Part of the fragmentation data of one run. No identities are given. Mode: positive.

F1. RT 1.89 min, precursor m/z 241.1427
<mz>96.0882 107.0845 121.0992 137.1019 143.1020 156.9984 158.0863 159.0952 163.1148 167.0688 172.0962 180.0811 181.0561 181.0833 181.1203 183.1004 183.1755 195.0716 199.0657 201.1890 220.0914 222.1104 223.0446 223.1358 223.1723 224.1475 225.1636 241.1395</mz>
<intensity>14 13 21 19 17 13 16 12 15 13 13 17 15 20 13 16 12 23 14 13 21 13 17 19 16 17 20 100</intensity>

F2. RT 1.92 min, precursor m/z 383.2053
<mz>107.0187 114.0913 183.1003 184.1061 195.0959 199.0892 199.1330 205.1190 207.0978 209.0785 211.0613 221.0302 223.0957 223.1337 224.9905 225.1121 225.2053 232.1041 240.1256 241.1124 245.1016 247.0882 251.1358 283.2265 314.2082 318.0893 347.2791 365.0348</mz>
<intensity>11 10 100 14 11 12 12 13 13 12 12 12 81 14 11 39 13 15 12 10 12 12 10 11 12 13 11 13</intensity>

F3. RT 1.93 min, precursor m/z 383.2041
<mz>136.0703 181.0800 183.0059 183.0982 189.0632 195.0609 197.0825 221.1213 223.0652 223.0932 223.1395 224.0998 225.0441 225.0742 225.1080 226.1107 237.1405 239.0546 245.9831 247.0131 251.1640 279.0464 284.2443 301.1530 344.0964 349.2154 356.1332 364.3056</mz>
<intensity>26 18 22 100 19 20 21 22 27 91 37 21 24 25 59 23 21 26 19 21 20 22 22 40 20 19 25 22</intensity>

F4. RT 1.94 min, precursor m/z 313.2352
<mz>125.1000 127.1092 143.1066 148.0476 149.0216 153.0602 154.0455 155.1009 159.1177 161.1301 169.1979 181.0827 183.0328 183.0960 189.0468 199.0150 208.1251 212.1828 218.0785 219.1367 221.1069 236.0946 256.1221 276.9185 292.0699 293.2058 295.2177 313.2328</mz>
<intensity>18 22 27 22 21 18 26 18 27 21 27 19 20 19 24 18 20 33 20 22 19 23 22 19 23 24 18 100</intensity>

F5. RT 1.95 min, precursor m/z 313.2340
<mz>99.0394 127.0757 129.0735 149.0236 153.0926 155.1158 173.0912 178.1043 181.0533 183.0999 184.1076 187.0296 197.1377 209.1273 215.0565 223.0564 225.1038 235.1243 246.1266 251.2082 253.1877 259.0927 263.0887 280.9193 285.1165 296.0005 311.1813 313.2345</mz>
<intensity>21 25 28 25 21 27 21 22 22 68 27 23 23 26 21 22 30 25 24 24 22 21 21 22 24 22 24 100</intensity>

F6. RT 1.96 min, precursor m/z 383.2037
<mz>115.0361 143.0995 163.0385 171.0623 181.0851 183.0987 184.1040 193.0034 193.0476 196.0926 197.1321 201.1269 209.0804 213.0844 221.1277 223.0941 225.0739 225.1109 227.0197 227.1230 237.0824 279.2159 304.1759 305.1440 329.1106 341.2077 349.0892 355.1136</mz>
<intensity>10 14 11 13 27 50 21 11 14 11 12 16 22 12 11 100 12 52 12 13 12 12 16 13 11 11 11 12</intensity>

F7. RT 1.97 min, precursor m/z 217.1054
<mz>82.0734 95.0484 95.0871 97.0669 97.1041 99.0453 107.0845 109.1017 112.1166 135.0773 137.1414 139.0735 140.0435 140.0835 155.0672 163.0791 163.1096 166.0937 171.1039 177.0552 183.1004 184.1345 186.9263 194.0710 199.0965 201.0056 201.1156 217.1064</mz>
<intensity>27 43 28 32 22 19 23 22 20 19 25 21 32 20 20 23 19 20 20 20 100 27 23 20 37 20 25 72</intensity>

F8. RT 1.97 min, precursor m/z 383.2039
<mz>157.0880 174.9664 183.0994 184.1017 195.0590 197.0932 199.0853 201.1100 209.0768 211.0911 213.1044 220.0619 223.0956 224.0934 225.0711 225.1108 225.1500 227.0887 239.0118 239.1224 251.1044 255.0480 265.2570 272.9696 319.1504 337.2060 368.1140 376.1945</mz>
<intensity>15 15 100 32 26 12 13 16 12 14 13 17 80 31 13 87 17 16 15 12 14 12 16 14 15 14 13 13</intensity>

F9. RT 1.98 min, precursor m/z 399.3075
<mz>97.1003 101.0937 139.0806 171.0936 183.0967 195.0777 197.0290 199.0699 199.0937 206.0340 208.0679 209.1188 223.1149 225.1088 226.1213 237.0733 237.0978 239.0969 241.1056 241.1327 241.1618 243.0239 259.0321 261.0646 273.1372 330.1177 361.1860 399.3088</mz>
<intensity>18 21 25 17 76 17 17 16 18 16 19 23 23 37 28 22 18 21 18 31 25 19 23 19 18 21 18 100</intensity>

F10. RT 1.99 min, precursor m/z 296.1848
<mz>127.0802 135.0820 137.1322 156.0607 157.1180 163.1503 177.1003 179.0767 182.0863 183.0998 189.0661 191.0785 192.9732 199.1470 210.0916 221.2224 226.0295 229.1245 232.0224 243.1634 244.2124 249.0672 249.1519 252.0882 257.2471 267.0180 275.2670 279.1263</mz>
<intensity>19 22 23 20 22 19 33 23 33 100 24 24 23 26 21 22 22 23 27 21 20 20 21 23 23 22 23 21</intensity>

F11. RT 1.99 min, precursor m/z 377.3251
<mz>105.0657 137.0903 144.1145 155.1357 160.9789 175.9618 181.0826 183.0979 183.1163 187.0786 189.1235 195.1218 199.0769 207.0483 209.0785 217.0993 219.0574 223.0974 239.0425 266.1514 279.2260 289.1184 296.9693 329.1252 331.1443 335.1575 355.1886 377.3241</mz>
<intensity>38 35 42 39 36 35 40 83 33 41 32 100 34 34 37 38 49 50 40 36 52 35 36 36 38 34 34 46</intensity>

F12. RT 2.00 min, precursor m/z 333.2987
<mz>85.0665 85.0977 113.1336 125.1046 133.0884 143.1067 147.0215 151.0975 152.0977 156.0979 159.1002 167.0765 175.0321 181.0160 195.1027 195.2304 210.9742 211.0493 221.0361 221.1189 227.0618 236.1956 243.0890 263.9796 289.1082 297.2366 304.0824 324.0810</mz>
<intensity>34 100 38 37 95 38 49 77 41 38 41 45 38 38 38 53 45 37 52 39 41 45 54 54 45 61 36 35</intensity>

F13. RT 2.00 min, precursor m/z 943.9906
<mz>133.0494 139.0337 294.6852 327.0438 334.1028 360.1062 398.9798 457.1913 464.0306 534.0857 540.0287 586.0351 591.2297 599.6997 603.1368 607.0342 625.0636 649.5840 705.1199 714.1119 717.0368 726.0615 762.1373 793.2204 795.1981 802.7560 941.2487 943.9902</mz>
<intensity>28 34 40 27 35 25 25 29 22 28 31 38 27 22 24 33 26 25 28 29 25 28 29 25 26 23 34 100</intensity>

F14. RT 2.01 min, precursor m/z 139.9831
<mz>93.0317 95.0844 95.0988 97.0356 97.0643 98.9548 100.0351 105.0555 108.0557 111.0436 113.0955 114.0871 116.9688 117.0169 117.0384 121.0280 123.0791 126.9581 137.0251 139.9823</mz>
<intensity>26 18 5 16 33 20 20 22 18 28 21 24 18 5 18 18 23 26 19 100</intensity>

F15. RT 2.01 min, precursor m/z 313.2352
<mz>92.0623 107.0886 109.1018 143.1043 149.0643 151.1136 157.0606 157.1030 159.1604 169.0868 182.0686 183.1022 193.0836 194.1680 199.0965 207.1427 211.1648 221.1160 222.0837 243.0518 243.1045 245.0767 247.0945 249.0044 274.0118 274.0546 293.2094 313.2347</mz>
<intensity>23 13 13 17 20 14 16 22 20 20 18 27 12 15 22 14 15 19 12 16 17 16 16 15 13 14 16 100</intensity>

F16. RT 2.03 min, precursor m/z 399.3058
<mz>109.0623 172.0988 183.0996 185.1070 195.0638 199.0712 199.0897 203.0544 209.0767 224.0998 225.1134 236.1009 239.0837 239.1245 240.1256 241.1064 242.0982 242.1538 245.0705 247.2445 250.1098 295.1837 299.1588 305.1441 334.1210 363.1457 377.1281 399.3090</mz>
<intensity>18 17 47 19 17 23 17 27 20 27 36 19 36 16 15 18 20 16 18 20 19 19 18 17 17 18 17 100</intensity>

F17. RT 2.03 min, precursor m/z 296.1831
<mz>101.0597 110.9535 111.0792 136.0819 138.0893 147.0817 149.0316 165.0859 181.0213 181.0525 183.0979 183.1486 201.1270 205.0820 213.0265 214.0956 222.0797 222.1192 225.1277 226.0444 231.1329 239.2322 240.0763 249.1456 255.9568 257.2526 264.1282 277.1801</mz>
<intensity>16 23 20 22 20 16 22 26 16 17 100 18 19 16 17 16 23 19 29 18 17 32 21 17 18 23 17 19</intensity>

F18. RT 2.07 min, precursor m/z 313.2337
<mz>91.0537 95.0852 99.1166 109.0644 111.0834 115.0766 123.1224 134.9895 141.1089 178.0672 180.0943 183.1041 192.9786 217.0816 228.1024 229.0788 233.1471 236.0948 242.0888 270.3221 276.1979 276.7334 291.1297 293.2123 295.2622 308.9934 311.1498 313.2351</mz>
<intensity>16 12 15 12 14 19 18 13 13 14 19 23 15 15 12 13 12 17 15 13 13 15 14 13 15 13 14 100</intensity>

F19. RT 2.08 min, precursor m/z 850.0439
<mz>227.9253 297.1406 299.9297 325.9877 337.9401 339.9440 343.9380 362.9941 372.8972 374.9500 377.1281 414.9509 431.9393 476.0511 501.1627 521.6395 533.4518 537.0254 550.1981 571.1778 649.1685 664.0328 671.2190 675.9813 716.9675 807.9962 809.0081 850.0352</mz>
<intensity>23 31 28 36 26 28 23 26 29 24 22 34 31 35 42 33 36 24 29 27 31 34 32 28 24 100 25 64</intensity>

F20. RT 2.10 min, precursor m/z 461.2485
<mz>149.0872 156.0780 176.9310 181.0882 183.1005 199.0657 215.0536 217.0787 223.0936 225.0263 225.0770 226.0564 237.0672 259.1729 261.1494 265.2311 267.1544 273.0419 289.0846 289.1387 300.1501 300.1777 301.1403 303.1150 393.1583 417.0675 425.1121 441.0977</mz>
<intensity>18 18 18 31 100 17 21 20 19 21 18 26 19 17 23 22 21 21 19 33 17 20 94 18 16 21 17 20</intensity>

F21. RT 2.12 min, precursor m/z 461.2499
<mz>183.0330 183.0980 203.0572 209.0785 209.1073 225.1069 227.1667 229.0312 230.0703 233.1120 238.9811 244.0664 251.1359 258.9745 270.1523 285.1401 290.1944 291.1214 301.1432 305.0122 307.1651 332.1074 355.1363 366.1105 378.2013 380.1804 392.1578 401.0219</mz>
<intensity>20 37 14 12 12 14 14 17 18 12 16 13 14 14 12 13 14 13 100 16 15 15 19 14 16 16 15 15</intensity>

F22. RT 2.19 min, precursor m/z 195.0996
<mz>97.0649 100.0450 104.0999 107.0824 111.0728 133.0883 135.1188 136.0945 139.0759 142.9782 144.9628 149.0216 150.1327 153.0848 154.0900 155.0811 161.0645 164.0580 170.9746 177.0260 178.1228 179.0713 179.1112 182.1195 183.1216 184.0779 185.1204 195.1017</mz>
<intensity>27 26 35 29 32 24 27 30 26 27 31 27 36 26 31 27 33 31 30 34 36 26 28 35 34 34 28 100</intensity>

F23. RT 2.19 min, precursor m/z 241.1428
<mz>95.0464 95.0852 99.0454 114.0573 125.0966 127.0711 143.1138 149.0969 150.1011 155.1059 179.0941 183.1002 185.1313 193.0449 193.1636 195.0998 197.0484 197.0791 199.7814 199.9782 207.0968 207.1386 211.0954 213.0205 219.0161 223.0534 225.1485 241.1398</mz>
<intensity>32 31 36 37 59 30 31 28 31 28 33 28 35 31 29 35 27 34 28 40 32 31 31 33 30 27 29 100</intensity>

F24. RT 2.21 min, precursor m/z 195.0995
<mz>126.0938 135.0576 136.0726 137.9855 143.1115 151.0403 153.9541 158.0762 159.1002 167.0739 172.0988 172.9579 173.0232 176.9494 176.9785 177.0552 179.0687 184.0105 186.9263 187.0296 195.1017</mz>
<intensity>15 18 9 3 11 9 12 12 7 10 13 9 15 10 15 13 9 15 8 8 100</intensity>

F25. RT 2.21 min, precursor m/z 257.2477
<mz>89.0581 97.0709 99.0453 117.0513 121.1020 129.0509 132.1109 139.1111 145.0658 153.0996 165.0271 166.0912 167.0688 170.0732 179.0740 181.0454 181.0828 204.9710 209.1187 211.0637 216.0986 223.1349 225.1516 229.0702 235.1488 239.1658 250.0406 257.2505</mz>
<intensity>30 25 32 24 26 28 25 26 30 28 25 23 26 25 37 31 27 26 29 25 36 24 30 25 27 26 28 100</intensity>

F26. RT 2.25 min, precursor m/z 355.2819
<mz>128.0682 141.0925 157.9889 171.0963 180.0918 181.0535 181.0823 183.0653 183.0995 185.1102 194.1066 195.0623 197.0813 211.0667 219.0163 225.0789 259.0482 278.2204 307.0572 313.3139 332.1147 337.0784 337.2755 351.8733 353.1162 353.2074 353.2619 355.2818</mz>
<intensity>10 10 11 11 10 15 26 18 34 13 12 11 8 13 17 11 10 14 13 11 14 9 11 15 10 15 9 100</intensity>

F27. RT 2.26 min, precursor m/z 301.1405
<mz>86.1093 90.0647 93.0722 95.0504 116.0739 121.0336 137.0592 141.0925 156.0360 169.0890 182.9066 184.2021 187.1167 198.0713 215.0625 216.0695 216.9763 228.1055 229.0974 231.1360 237.0795 241.0107 241.0909 241.1280 284.1557 285.2141 299.1454 301.1376</mz>
<intensity>23 28 28 24 26 21 47 24 32 21 23 27 24 27 23 34 21 25 26 22 21 23 25 24 26 21 36 100</intensity>

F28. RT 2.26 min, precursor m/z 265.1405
<mz>107.0846 109.1039 116.9610 121.0686 125.0624 127.0780 129.0510 146.0421 151.1430 155.1209 157.0906 165.0834 166.9764 177.0580 179.9904 188.1079 193.0865 205.0821 207.0941 211.0638 213.0788 215.0683 231.0091 231.1378 231.1753 249.1119 249.1450 265.1423</mz>
<intensity>38 51 31 54 34 41 35 31 47 38 39 29 31 31 38 34 44 34 33 37 38 41 29 34 33 31 36 100</intensity>

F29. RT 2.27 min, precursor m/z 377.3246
<mz>99.0850 133.0609 133.0879 137.0578 143.1115 166.0503 170.0784 171.0573 173.0836 177.1294 181.0797 183.1406 184.1104 190.1008 195.0639 195.1249 197.0848 209.0815 223.0895 243.0659 249.1551 259.1217 264.0367 285.1805 338.1121 355.1927 363.3277 377.3198</mz>
<intensity>29 28 100 25 33 25 26 30 33 26 40 26 35 27 40 25 32 26 25 31 33 28 25 25 27 26 33 32</intensity>

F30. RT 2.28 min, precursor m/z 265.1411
<mz>84.0428 97.0983 98.1019 99.0810 101.0617 108.9399 109.0623 130.0488 133.0655 133.0976 163.1122 169.0946 189.0606 193.0560 194.1098 205.1190 207.0597 208.0880 209.1225 219.0368 235.0482 237.2264 239.0271 245.1110 249.1422 255.1401 256.0746 265.1425</mz>
<intensity>15 14 12 16 15 17 11 12 13 13 11 12 11 12 15 14 14 14 12 15 13 13 13 17 15 13 12 100</intensity>

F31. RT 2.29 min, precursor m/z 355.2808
<mz>109.1024 153.0873 160.0545 169.0817 176.1148 179.0714 181.0821 182.0883 183.0982 194.0960 195.0652 199.0925 219.1368 224.0778 230.2241 241.0723 263.1244 264.1476 265.0013 274.1434 275.1021 291.0789 291.1298 293.1924 326.1744 335.1939 341.7626 355.2830</mz>
<intensity>14 13 18 13 12 15 50 20 39 15 12 12 13 24 12 14 12 14 13 17 12 12 12 17 13 12 12 100</intensity>

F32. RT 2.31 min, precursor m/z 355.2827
<mz>105.0678 141.0901 149.0266 178.0683 179.0715 181.0828 182.0912 183.1024 184.0911 194.0601 195.0583 195.0944 196.0635 196.1371 197.0792 197.1169 201.0848 211.0282 224.0745 231.0828 233.0896 255.8902 261.0133 265.1049 272.0476 345.1338 353.1910 355.2823</mz>
<intensity>11 18 11 10 16 49 12 23 10 10 15 11 10 13 12 10 10 11 14 13 16 11 11 12 12 11 10 100</intensity>

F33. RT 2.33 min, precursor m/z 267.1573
<mz>91.0599 95.0866 98.9822 107.0867 113.0597 117.0729 123.1163 125.0958 127.0758 135.0775 136.0241 138.0932 143.1116 166.0888 186.1120 187.0842 208.9925 209.1196 211.1391 233.0760 233.1615 237.0429 237.0726 245.0470 245.1610 249.1503 251.1304 267.1575</mz>
<intensity>10 17 8 9 9 9 10 9 11 9 12 12 10 10 8 9 10 18 9 9 10 9 9 9 8 13 8 100</intensity>

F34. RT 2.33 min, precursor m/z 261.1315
<mz>86.0983 99.0811 109.0645 123.0806 125.1012 141.0925 147.0409 149.0995 158.0789 161.0976 171.1052 179.1461 186.0578 189.0472 197.0543 198.0434 199.1023 203.0716 205.0424 207.1425 209.1218 213.9533 215.0393 224.1387 225.1101 226.1493 245.1455 261.1321</mz>
<intensity>7 6 7 10 8 6 6 6 6 9 8 7 6 8 6 6 7 6 7 15 6 6 6 7 12 9 8 100</intensity>

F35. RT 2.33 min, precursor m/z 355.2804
<mz>123.0784 133.0977 145.0469 155.0715 163.0362 177.0052 178.0765 181.0858 183.0594 183.1003 184.0997 195.0616 197.0815 197.1157 199.0715 202.1293 221.1103 224.0763 229.1277 239.0397 250.0535 253.1121 277.0579 286.1147 309.0567 317.0517 353.1164 355.2820</mz>
<intensity>9 11 10 13 11 10 17 40 12 18 10 12 11 9 10 13 10 20 15 12 9 11 11 11 10 11 10 100</intensity>

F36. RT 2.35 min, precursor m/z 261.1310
<mz>95.0834 99.0454 109.0977 119.0862 120.0797 129.0555 129.0939 151.1113 161.0975 163.0818 165.1396 169.0869 178.0355 181.1177 183.0815 200.0937 207.1027 207.1417 209.0844 219.0575 225.0801 225.1059 227.1698 233.1052 240.7701 242.1107 243.1548 261.1314</mz>
<intensity>5 5 6 5 5 5 7 6 7 5 5 11 6 5 5 6 5 9 5 6 6 5 6 6 6 6 5 100</intensity>

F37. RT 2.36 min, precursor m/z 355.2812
<mz>99.0929 109.0686 123.0475 137.0298 178.0699 181.0836 182.0927 183.0986 195.0625 197.0819 197.1126 199.0924 200.0984 221.1250 222.0808 224.0789 225.0990 248.0894 248.1363 275.1418 277.1107 278.1262 280.1171 336.0645 336.1994 338.0793 343.1093 355.2822</mz>
<intensity>11 11 8 12 16 45 9 10 28 18 9 19 9 10 10 14 9 9 11 11 11 9 12 9 9 9 10 100</intensity>

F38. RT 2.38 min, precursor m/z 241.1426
<mz>96.0921 97.0650 99.0436 108.0330 111.0436 113.0630 123.0750 125.0952 137.0588 145.1042 152.0732 155.0701 168.0828 173.0625 179.0661 179.1033 181.0525 181.0858 181.1230 185.0827 199.0994 205.1235 207.0598 207.1384 218.0347 223.0150 223.1372 241.1400</mz>
<intensity>36 54 41 43 37 37 37 36 62 40 48 71 46 46 35 62 47 61 34 39 46 34 35 83 35 34 70 100</intensity>

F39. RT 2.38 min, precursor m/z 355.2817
<mz>95.0232 149.0207 159.0852 165.0910 177.0917 181.0841 183.1001 195.0664 196.0647 197.0754 199.0657 203.1139 208.0880 214.0840 215.0508 223.0883 224.0734 225.0741 234.0953 243.0921 259.1153 263.2373 265.1405 267.1155 295.1496 314.2012 353.1199 355.2815</mz>
<intensity>14 15 21 13 28 32 33 21 13 38 17 14 18 14 13 14 19 14 13 18 15 16 17 17 14 15 14 100</intensity>

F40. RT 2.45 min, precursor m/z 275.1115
<mz>86.0964 91.0939 97.1022 99.0457 111.0764 121.0641 137.0880 142.0527 150.0890 177.0632 177.0896 181.0828 185.1124 186.0847 187.1248 203.0685 205.9940 208.0879 210.1031 212.0700 215.0536 217.1038 231.0392 233.1441 242.1569 254.0489 257.1339 275.1102</mz>
<intensity>7 6 5 6 5 7 5 6 5 5 5 7 6 5 5 5 6 5 5 5 6 7 6 5 7 6 6 100</intensity>

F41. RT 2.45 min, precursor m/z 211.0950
<mz>87.0453 99.0434 99.0810 107.0847 110.0236 111.0436 125.0579 130.0842 131.0642 139.1087 150.0963 153.1119 155.0515 163.0589 163.0767 165.0662 167.0328 167.0770 171.1144 180.0730 181.0828 183.1351 192.1125 193.0919 195.1043 197.1294 207.0769 211.0961</mz>
<intensity>16 21 14 23 24 14 14 21 16 14 19 15 14 16 16 17 16 19 16 17 17 20 15 18 19 22 15 100</intensity>

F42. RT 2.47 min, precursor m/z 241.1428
<mz>95.0473 98.9860 99.0446 100.0768 101.0620 109.0630 123.0821 125.0223 139.0759 148.0598 149.1285 155.0701 159.0525 161.0697 165.0884 179.1048 181.0483 181.0845 182.1276 195.1369 200.1132 207.1397 218.0639 223.1363 225.1469 229.0672 231.0573 231.0906</mz>
<intensity>39 43 70 47 71 65 79 42 61 45 40 61 41 41 100 44 77 67 39 44 44 64 41 78 62 45 45 44</intensity>

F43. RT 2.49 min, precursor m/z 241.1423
<mz>95.0872 107.0846 111.0806 123.0452 125.1023 137.0618 141.1183 143.1067 147.1179 149.0265 149.0964 150.0914 151.0526 159.1092 161.0999 165.0961 167.1044 170.0472 181.0830 207.1336 209.0354 211.0695 222.1251 223.1370 224.1593 233.1228 239.0886 241.1413</mz>
<intensity>16 15 23 15 23 19 17 26 17 18 23 17 15 23 17 29 16 15 21 21 16 19 17 30 15 19 18 100</intensity>

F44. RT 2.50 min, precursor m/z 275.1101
<mz>101.0665 109.0270 121.0991 123.0760 129.0532 138.0416 139.0501 149.0581 151.1503 153.0922 155.0713 156.0706 169.0868 179.0687 183.0302 185.0908 189.0551 194.0843 204.1180 206.0682 209.0871 211.0936 217.1080 241.2359 251.0287 259.0672 259.1184 275.1099</mz>
<intensity>18 14 15 15 15 14 17 19 19 23 19 19 16 15 16 17 16 15 18 14 23 25 15 14 15 18 18 100</intensity>

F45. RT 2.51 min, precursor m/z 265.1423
<mz>85.1013 113.0257 120.0818 121.0860 125.1001 135.0791 137.1005 149.0556 154.0974 171.1196 174.1023 178.0804 178.1361 183.1028 187.1085 190.1199 191.0785 191.0998 207.0139 208.0449 208.0936 213.1019 235.1335 243.1354 246.1391 247.1393 257.0807 265.1431</mz>
<intensity>29 24 26 30 29 24 25 26 28 24 24 25 24 22 37 22 24 24 25 25 26 26 31 25 33 67 25 100</intensity>

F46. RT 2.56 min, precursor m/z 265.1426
<mz>87.0453 123.0761 130.0494 137.0940 145.0994 147.0769 187.0949 191.1218 201.0396 201.1129 203.1105 207.0569 207.1010 209.1285 211.1129 215.0537 221.1189 223.0464 223.0940 227.0797 229.1184 231.0695 231.1410 246.0852 247.1328 249.1128 256.1191 265.1400</mz>
<intensity>11 15 17 11 12 11 12 12 14 15 18 11 18 11 16 11 11 14 13 11 13 11 18 12 22 17 11 100</intensity>

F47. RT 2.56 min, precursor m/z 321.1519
<mz>100.1246 131.0505 147.0793 151.0941 156.1054 159.1052 171.0624 179.1379 181.0614 181.0882 200.0683 200.1639 208.0564 209.0775 221.0982 258.1121 259.0865 280.1801 281.1227 283.2499 284.1560 285.1434 286.1481 287.1982 303.1414 305.1476 319.1349 321.1526</mz>
<intensity>21 17 16 23 17 16 16 18 16 20 20 16 20 18 17 18 18 16 17 16 17 17 17 16 39 22 40 100</intensity>

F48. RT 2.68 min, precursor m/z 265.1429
<mz>85.0995 93.0607 99.0434 100.0749 130.0478 131.9624 147.0480 155.1035 160.0851 163.0589 165.1140 166.0553 179.0341 187.1111 191.0751 191.1190 200.0683 200.0879 203.0204 205.0704 207.0971 209.1160 210.0887 221.1485 222.9971 248.1318 249.1447 265.1411</mz>
<intensity>19 23 28 19 46 19 20 20 24 19 19 25 23 24 29 24 21 23 20 20 37 25 25 20 22 34 19 100</intensity>

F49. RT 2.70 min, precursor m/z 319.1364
<mz>125.0979 143.1055 151.0953 166.0605 167.0695 185.0797 192.1098 193.0864 194.0550 195.0616 197.0793 198.0864 199.0910 207.0712 209.0817 209.1145 213.2181 221.1163 228.0903 253.1024 265.1470 281.1071 282.1069 283.1594 293.0869 303.1384 317.1523 319.1370</mz>
<intensity>6 4 4 5 9 4 5 5 8 7 10 6 4 5 14 5 5 6 4 6 6 7 9 6 5 7 6 100</intensity>

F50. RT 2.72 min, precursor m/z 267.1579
<mz>83.0833 86.0964 99.0494 111.0813 139.0771 145.0483 145.1019 147.0890 156.0657 157.1130 163.1148 173.0966 175.1190 191.1071 193.0907 195.0778 196.1037 197.0765 202.1094 205.1191 207.1313 217.0554 229.0854 245.0862 249.1472 250.1493 251.1387 267.1595</mz>
<intensity>10 10 12 14 9 10 10 12 11 9 12 10 10 14 10 10 10 10 10 10 18 10 11 12 29 11 11 100</intensity>

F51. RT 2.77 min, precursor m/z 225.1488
<mz>81.0697 93.0693 95.0515 99.0449 101.0617 119.0851 123.0787 123.1165 125.0934 137.0995 137.1298 143.1114 145.1065 151.1102 165.0939 167.0692 173.1365 178.1043 183.1324 191.1071 193.0903 194.0654 203.0893 207.1407 208.1510 209.0880 209.1545 225.1495</mz>
<intensity>33 37 55 71 41 54 68 100 58 77 39 41 40 52 40 35 34 35 36 60 46 34 41 90 36 68 82 66</intensity>

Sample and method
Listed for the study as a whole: Homo sapiens, environmental samples
Instrument: maXis
Preparation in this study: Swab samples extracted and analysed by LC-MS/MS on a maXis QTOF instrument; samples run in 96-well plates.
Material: house floor surface
Data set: Amazon skin and environmental samples
MassIVE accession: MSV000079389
